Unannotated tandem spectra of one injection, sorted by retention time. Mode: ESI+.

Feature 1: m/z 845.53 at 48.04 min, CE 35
316.196:11 493.739:11 531.486:19 642.456:15 693.447:16 729.649:25 744.184:35 755.088:100 766.807:26 768.434:25 786.710:16 787.441:15 802.958:28 807.252:22 817.700:12 820.582:36 821.985:21 827.747:24

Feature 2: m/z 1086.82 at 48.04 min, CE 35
552.531:21 643.875:31 731.752:19 797.281:28 841.393:67 897.381:59 952.000:27 969.307:31 977.634:30 1012.265:35 1025.418:100 1028.790:25 1038.775:27 1040.166:49 1052.005:27 1058.699:32 1068.602:52 1072.311:55

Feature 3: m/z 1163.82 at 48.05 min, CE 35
673.568:23 714.462:32 760.446:42 869.793:17 959.810:28 1028.778:7 1032.247:23 1041.281:33 1065.748:39 1077.907:27 1081.740:38 1097.093:70 1119.974:13 1139.243:100 1140.421:77 1142.277:48 1146.795:60 1149.174:81

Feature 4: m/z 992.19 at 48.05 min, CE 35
492.257:36 719.528:25 841.767:31 844.683:26 877.452:25 899.345:81 906.593:21 937.734:47 938.920:19 950.939:100 957.060:25 961.344:20 964.342:36 965.974:28 966.716:25 973.145:21 976.050:37 976.773:33

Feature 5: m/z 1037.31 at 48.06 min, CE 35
411.216:11 491.445:8 579.143:8 622.575:16 768.682:11 862.604:34 883.839:8 894.932:10 908.526:30 919.988:19 922.851:9 976.115:18 982.086:11 983.892:19 1005.173:26 1008.746:100 1009.613:29 1019.213:16

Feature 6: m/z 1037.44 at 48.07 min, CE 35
434.087:11 622.587:6 636.675:6 734.147:13 804.587:9 818.806:10 860.726:14 878.788:8 906.688:6 907.658:16 909.556:24 923.119:17 929.431:48 998.625:35 1008.668:100 1009.770:37 1019.692:23 1020.962:25

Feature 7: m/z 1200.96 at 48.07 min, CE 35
477.313:29 509.133:44 592.381:28 608.166:57 638.691:18 674.552:22 721.058:14 736.674:18 754.255:32 921.668:34 985.727:15 1027.514:29 1054.753:24 1115.566:25 1144.519:43 1172.458:53 1182.739:100 1184.107:13

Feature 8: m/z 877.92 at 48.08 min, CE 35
285.236:11 678.296:25 679.185:75 698.887:11 700.039:54 710.846:13 713.312:21 729.474:100 743.868:25 782.451:17 792.725:17 807.024:40 831.078:16 834.346:16 835.535:49 859.592:33 860.804:11 864.753:10

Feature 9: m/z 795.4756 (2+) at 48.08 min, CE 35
441.291:10 566.419:10 614.976:10 632.973:8 671.346:31 674.282:11 680.482:15 727.873:31 737.065:55 742.331:13 830.684:26 898.680:17 1094.724:26 1131.635:100 1132.769:21 1149.655:22 1151.794:30 1341.812:57

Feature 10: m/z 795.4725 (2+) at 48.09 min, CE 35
441.281:21 478.224:21 614.873:21 633.155:22 671.628:57 680.498:17 728.059:57 737.203:96 742.451:21 830.586:23 898.682:26 1094.833:26 1131.699:100 1132.811:57 1149.734:20 1151.912:30 1341.935:61 1342.870:32

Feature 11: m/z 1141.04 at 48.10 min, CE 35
518.522:49 617.812:54 719.433:42 764.446:11 845.597:11 848.760:21 866.352:73 872.589:45 926.531:37 1003.713:62 1009.533:14 1013.690:100 1027.419:61 1112.534:19 1113.928:39 1124.432:24

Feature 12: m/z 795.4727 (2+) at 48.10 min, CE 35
441.404:10 566.271:12 614.927:20 657.364:13 671.419:29 674.273:10 680.564:16 727.893:23 737.005:46 742.477:13 830.667:22 898.696:16 1094.713:26 1131.668:100 1132.782:15 1149.729:16 1151.853:21 1341.776:60

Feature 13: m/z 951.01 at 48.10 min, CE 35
802.617:27 850.811:25 861.478:28 887.857:48 888.593:26 893.891:23 897.115:29 900.363:100 901.720:34 902.340:34 920.494:24 921.700:95 922.440:27 924.057:37 929.978:80 933.164:59 934.279:38 936.347:24

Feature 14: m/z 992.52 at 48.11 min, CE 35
517.773:21 719.589:41 836.495:51 864.054:59 877.303:43 878.705:20 883.259:37 884.797:20 898.924:40 906.597:30 909.468:21 912.076:33 952.198:26 956.768:53 967.254:39 969.206:27 973.592:32 975.416:100

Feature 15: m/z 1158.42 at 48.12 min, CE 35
365.131:72 640.152:38 673.488:20 767.715:32 844.336:30 914.812:27 981.586:42 1021.751:33 1029.573:30 1042.032:24 1047.816:48 1062.020:41 1065.682:19 1082.211:100 1118.804:51 1129.530:72 1133.683:20 1142.102:50

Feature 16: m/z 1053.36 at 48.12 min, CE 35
410.436:15 666.477:13 782.895:6 799.844:7 802.448:8 876.733:16 904.789:12 921.542:9 922.351:13 939.530:100 940.798:20 964.164:12 993.532:10 1018.569:13 1034.605:27 1035.630:34 1036.655:17 1039.554:9

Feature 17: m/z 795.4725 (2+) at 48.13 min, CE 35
441.314:17 478.334:10 517.940:11 566.390:11 574.342:11 614.984:21 671.350:38 680.443:20 727.913:27 737.043:71 742.445:11 830.690:20 898.715:21 1094.675:24 1131.641:100 1149.721:17 1151.805:27 1341.823:54

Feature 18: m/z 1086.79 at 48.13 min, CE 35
307.818:14 489.511:32 523.480:31 545.477:39 811.652:100 859.608:80 925.385:43 1002.765:87 1013.619:34 1020.540:30 1022.910:43 1051.306:85 1066.023:67 1068.060:27 1068.999:35 1070.726:16

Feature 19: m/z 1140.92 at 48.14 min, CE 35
403.107:26 585.064:42 652.167:16 681.481:38 786.549:33 911.640:40 986.698:37 990.882:68 997.901:18 1027.806:17 1034.213:76 1042.564:23 1046.949:100 1096.760:24 1098.061:55 1103.668:22 1117.810:79 1122.271:56

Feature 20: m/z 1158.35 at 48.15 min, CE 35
541.859:27 598.423:12 628.465:17 671.608:100 688.523:19 722.606:11 813.101:14 836.050:28 987.654:19 996.331:26 1016.666:17 1024.377:14 1066.709:48 1078.718:29 1116.804:24 1141.080:47 1142.095:46 1143.676:74

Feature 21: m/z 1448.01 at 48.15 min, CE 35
923.669:26 1094.653:14 1097.255:14 1132.222:46 1152.762:12 1162.151:25 1170.736:12 1186.235:52 1237.759:42 1263.903:14 1318.940:16 1319.978:37 1392.366:41 1398.691:38 1405.827:33 1414.726:48 1424.680:100 1427.510:38

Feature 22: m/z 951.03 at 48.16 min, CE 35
492.435:31 537.476:12 724.457:20 731.373:20 734.378:13 742.728:14 775.690:30 786.904:23 791.575:32 864.512:12 865.914:16 871.101:43 898.356:25 913.126:58 929.849:100 933.122:42 934.825:19 937.363:12

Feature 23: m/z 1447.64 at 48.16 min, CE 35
601.992:20 621.772:5 795.698:11 1082.379:22 1125.708:13 1169.348:8 1180.892:28 1200.726:8 1233.845:4 1242.702:47 1271.687:11 1301.899:19 1318.050:9 1347.615:17 1416.859:100

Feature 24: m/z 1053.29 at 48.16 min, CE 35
626.710:23 643.367:19 782.742:21 792.362:28 809.844:22 889.485:18 939.517:87 992.990:26 999.741:27 1015.916:21 1017.638:40 1018.668:19 1019.391:19 1024.603:18 1025.666:20 1034.635:45 1035.641:100 1037.255:35

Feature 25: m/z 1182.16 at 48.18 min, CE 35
421.444:17 435.164:21 770.945:20 795.070:41 800.537:31 871.975:73 887.314:28 900.879:100 911.871:42 912.643:44 928.626:18 968.118:17 988.493:30 1006.533:27 1028.877:85 1068.022:74 1095.491:18 1146.232:22

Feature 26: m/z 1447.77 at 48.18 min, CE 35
620.734:13 739.854:37 923.658:15 955.265:19 996.365:15 1193.845:14 1233.839:43 1234.956:69 1259.780:16 1293.943:33 1299.614:20 1322.116:34 1382.146:29 1382.929:43 1385.536:100 1414.591:32 1431.271:46 1434.938:31

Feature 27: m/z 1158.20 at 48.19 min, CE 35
463.070:19 556.220:44 574.194:25 712.714:70 851.252:27 886.713:24 904.731:17 914.504:15 916.482:28 942.667:33 947.647:47 983.960:36 1016.856:32 1104.371:28 1123.596:16 1139.272:51 1140.919:41 1142.774:100

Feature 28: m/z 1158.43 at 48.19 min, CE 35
547.391:13 558.569:15 602.688:12 611.316:13 678.876:24 736.326:15 860.001:43 899.844:16 947.756:26 982.827:33 1001.661:11 1043.771:13 1083.099:19 1091.051:13 1129.527:24 1135.171:100 1139.064:72 1141.570:17

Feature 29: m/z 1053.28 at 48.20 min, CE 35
410.371:20 666.865:27 676.520:18 711.653:22 730.237:24 782.935:39 904.779:29 921.586:60 922.330:28 924.927:18 939.611:100 940.577:55 945.116:18 950.808:51 1017.948:18 1034.741:54 1035.640:93 1036.718:22

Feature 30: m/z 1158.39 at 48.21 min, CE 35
606.363:23 676.408:30 710.025:27 712.907:49 737.503:42 765.003:50 823.146:37 844.207:24 914.604:22 1004.610:44 1008.579:42 1017.116:29 1032.664:65 1035.875:22 1090.215:81 1139.994:100 1140.634:33 1141.691:44

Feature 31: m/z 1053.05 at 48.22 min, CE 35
364.315:9 410.184:16 486.719:11 595.274:8 666.692:10 799.774:12 811.071:11 877.726:10 893.664:19 939.438:63 940.512:24 945.702:8 947.971:30 992.698:9 1015.361:9 1018.530:20 1035.469:100 1036.815:21

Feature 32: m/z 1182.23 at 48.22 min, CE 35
618.353:6 624.267:7 731.591:11 898.610:10 903.189:27 969.727:12 1070.019:19 1099.920:4 1111.920:15 1121.438:6 1138.133:9 1151.773:7 1152.777:2 1154.059:20 1158.641:6 1160.486:100 1169.078:35

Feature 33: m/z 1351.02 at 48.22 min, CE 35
410.294:23 649.180:9 725.573:28 864.515:20 947.296:38 1008.840:14 1139.904:30 1215.538:18 1264.967:11 1278.267:18 1295.582:99 1332.417:62 1336.314:100

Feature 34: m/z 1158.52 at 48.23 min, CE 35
524.508:8 531.220:9 628.123:16 705.252:6 742.147:9 829.436:7 838.791:8 930.202:27 979.712:25 991.620:19 1032.627:7 1053.302:21 1073.773:8 1101.035:100 1105.839:33 1133.516:56 1141.007:9 1143.183:48

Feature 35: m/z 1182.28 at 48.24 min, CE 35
739.719:13 741.936:24 749.434:16 820.973:15 830.050:16 944.106:20 968.086:12 990.724:17 1035.041:11 1041.992:27 1094.800:14 1102.492:29 1119.073:34 1138.995:25 1142.172:12 1152.000:28 1152.985:100 1166.086:14

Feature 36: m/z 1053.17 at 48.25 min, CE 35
410.374:17 683.533:14 723.260:14 754.614:23 872.417:12 894.564:16 921.777:32 939.746:100 940.693:32 968.724:36 971.417:17 992.840:20 1014.716:18 1018.883:22 1022.153:19 1034.721:73 1035.539:62 1036.752:49

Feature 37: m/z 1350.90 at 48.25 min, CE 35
462.133:21 743.472:85 1094.979:18 1153.042:11 1238.714:100 1330.768:40

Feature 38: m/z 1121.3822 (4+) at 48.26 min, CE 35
1863.352:3 1891.529:17 1897.742:9 1915.583:5 1918.789:3 1938.313:10 1941.672:8 1951.292:5 1966.046:100 1968.377:8 1973.817:8 1976.748:3 1982.976:10 1989.967:8 1991.370:5 1995.869:3 1998.712:8 1999.795:4

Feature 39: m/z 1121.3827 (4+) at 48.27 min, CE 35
1008.477:28 1064.012:46 1092.453:34 1094.748:11 1151.750:17 1195.816:35 1247.992:82 1266.766:12 1348.464:87 1418.362:28 1512.100:29 1610.203:12 1899.804:13 1936.126:33 1979.350:14 1983.201:100 1989.959:16 1997.823:21

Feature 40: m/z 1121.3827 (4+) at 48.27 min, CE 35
1103.651:6 1930.938:17 1935.529:26 1939.143:5 1940.315:5 1942.215:5 1946.220:19 1947.952:7 1952.819:31 1954.681:6 1967.090:30 1969.485:6 1972.849:5 1973.770:17 1981.670:17 1984.146:16 1991.677:100 1998.421:15

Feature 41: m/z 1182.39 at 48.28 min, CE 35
524.042:24 590.171:47 625.479:100 632.916:23 672.133:25 673.643:17 679.086:61 781.387:16 789.298:13 792.607:36 854.477:9 899.788:83 917.428:10 921.606:29 1089.511:44 1141.924:68 1151.558:11 1163.827:45

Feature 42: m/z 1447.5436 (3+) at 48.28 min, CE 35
1548.223:19 1650.602:10 1878.632:30 1899.988:9 1902.971:21 1932.010:19 1937.257:23 1941.353:78 1943.233:9 1950.526:15 1960.650:23 1964.440:23 1969.717:56 1976.492:10 1987.593:18 1990.649:100 1992.377:25 1999.374:10

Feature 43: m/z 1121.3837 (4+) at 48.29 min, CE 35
1784.234:17 1829.302:21 1907.581:100 1909.781:7 1920.641:5 1949.748:5 1962.041:6 1967.129:7 1975.345:34 1976.238:6 1979.386:61 1983.386:7 1986.695:21 1989.658:5 1991.753:20 1993.878:6 1997.284:20 1999.681:14

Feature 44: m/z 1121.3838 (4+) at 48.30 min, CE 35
898.702:17 1008.353:53 1064.058:44 1073.834:30 1092.272:39 1130.474:15 1151.763:26 1195.855:79 1247.968:100 1266.982:14 1348.417:88 1418.377:25 1460.844:16 1512.148:31 1610.152:21 1695.130:14 1992.639:33 1999.104:26

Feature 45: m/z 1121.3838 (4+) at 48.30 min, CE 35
1846.146:4 1849.426:6 1919.966:37 1922.026:10 1940.229:4 1946.434:25 1949.854:12 1951.795:4 1952.613:4 1959.567:7 1963.478:7 1965.694:100 1985.657:5 1987.367:11 1990.661:9 1993.034:4 1996.058:10 1998.806:19

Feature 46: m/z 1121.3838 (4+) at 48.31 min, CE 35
898.645:13 1008.593:39 1064.182:29 1073.888:18 1092.312:31 1094.682:11 1151.847:15 1196.106:51 1247.757:26 1248.365:64 1348.529:100 1418.645:34 1460.895:11 1512.114:22 1610.110:13 1879.094:12 1924.043:14 1982.021:16

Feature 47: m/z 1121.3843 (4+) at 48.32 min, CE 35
1008.394:51 1064.154:32 1073.753:21 1092.313:32 1094.740:15 1151.711:19 1195.844:58 1247.950:92 1266.990:17 1348.422:100 1418.548:37 1512.098:29 1610.088:15 1959.429:17 1969.966:21 1974.919:20 1981.507:19 1997.390:34

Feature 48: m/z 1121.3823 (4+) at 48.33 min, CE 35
1008.362:20 1063.875:15 1092.164:30 1195.565:31 1247.928:49 1348.293:52 1418.194:17 1794.633:32 1855.891:12 1903.878:17 1927.795:30 1928.605:17 1936.387:34 1950.336:30 1969.308:100 1982.168:60 1996.774:83 1998.375:24

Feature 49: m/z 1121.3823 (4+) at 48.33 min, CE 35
1008.141:6 1063.755:8 1094.659:7 1195.681:10 1247.956:12 1791.954:10 1892.600:8 1928.705:6 1936.980:7 1938.333:9 1952.724:7 1955.539:51 1963.806:17 1983.492:30 1984.432:6 1986.432:25 1992.086:100 1999.828:13

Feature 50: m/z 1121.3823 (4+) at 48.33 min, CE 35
898.679:20 1008.592:34 1064.091:45 1074.229:23 1092.404:31 1094.748:13 1130.596:12 1151.886:22 1196.051:54 1248.185:100 1267.109:16 1348.545:95 1418.620:34 1512.171:26 1610.627:12 1957.325:37 1979.510:32 1985.275:30

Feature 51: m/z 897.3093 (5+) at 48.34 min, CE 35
830.774:9 868.450:20 874.077:100 875.277:7 922.713:11 936.303:6 940.960:5 965.507:6 1008.326:15 1011.578:10 1064.062:33 1092.481:10 1111.407:12 1130.549:16 1248.141:4 1985.517:5 1990.603:16 1999.173:7

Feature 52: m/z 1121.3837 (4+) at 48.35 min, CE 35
898.652:13 1008.535:36 1064.175:25 1073.952:27 1092.474:40 1094.709:12 1151.766:17 1195.981:65 1248.129:87 1267.000:13 1348.545:100 1418.347:19 1512.102:31 1947.209:12 1953.954:38 1963.416:12 1968.391:60 1975.329:13

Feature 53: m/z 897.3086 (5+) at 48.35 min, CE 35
868.278:18 873.939:100 874.613:6 922.366:8 965.210:8 1008.435:15 1011.482:16 1063.934:31 1092.133:6 1111.480:12 1130.430:17 1910.233:8 1913.881:8 1932.376:12 1954.151:21 1956.097:10 1985.252:7 1999.903:7

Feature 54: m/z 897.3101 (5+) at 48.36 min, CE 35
793.066:5 868.425:17 874.069:100 875.912:5 882.776:5 922.855:5 941.333:5 965.298:9 1008.397:10 1011.422:10 1064.004:35 1092.564:14 1111.510:14 1130.846:9 1248.012:7 1904.766:5 1958.865:5 1968.905:5

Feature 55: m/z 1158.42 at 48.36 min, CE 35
612.551:21 691.332:35 740.979:54 791.808:23 873.064:92 876.449:27 905.468:51 914.718:19 942.541:19 1021.804:51 1076.751:45 1111.438:100 1113.654:60 1130.583:43 1132.708:37 1136.866:97 1140.671:45 1142.084:25

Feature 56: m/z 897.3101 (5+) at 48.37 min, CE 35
830.519:4 868.464:24 874.202:100 875.477:5 882.789:4 922.759:10 936.526:5 941.273:6 965.443:6 1008.611:16 1011.667:13 1064.215:33 1073.936:6 1092.490:11 1111.710:11 1130.733:10 1963.593:10 1994.023:6

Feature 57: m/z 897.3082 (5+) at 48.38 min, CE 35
830.806:7 851.483:6 868.497:17 874.109:100 922.720:9 941.265:10 1008.462:12 1011.576:10 1064.040:28 1074.037:7 1092.463:15 1111.684:13 1130.620:16 1938.541:6 1939.885:13 1943.536:31 1982.482:8 1997.932:11

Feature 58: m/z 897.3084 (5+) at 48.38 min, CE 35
830.638:11 868.303:25 873.926:100 922.766:11 1008.343:14 1011.424:15 1063.986:45 1073.908:8 1092.271:26 1111.528:16 1130.465:19 1248.054:9 1863.107:8 1945.898:10 1959.317:11 1970.516:7 1985.825:41 1994.362:12

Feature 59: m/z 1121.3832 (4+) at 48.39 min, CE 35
898.615:16 1008.658:49 1064.189:26 1074.044:33 1092.668:26 1106.028:13 1151.637:18 1152.778:12 1195.710:12 1196.332:50 1248.405:100 1267.218:17 1348.842:79 1418.981:26 1512.266:20 1695.618:12 1848.950:12 1984.675:14

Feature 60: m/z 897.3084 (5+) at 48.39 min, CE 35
1835.368:28 1861.244:10 1909.730:13 1928.931:37 1930.615:12 1937.271:15 1938.554:23 1950.659:10 1953.014:54 1957.886:12 1959.155:22 1961.699:25 1972.515:57 1981.376:19 1986.103:15 1994.043:100 1997.575:15 1999.196:16

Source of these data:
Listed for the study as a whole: food metagenome, blank sample
MS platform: LTQ-FT (Thermo Fisher Scientific)
Sample: organism: food metagenome; food: Liquid milk
Study: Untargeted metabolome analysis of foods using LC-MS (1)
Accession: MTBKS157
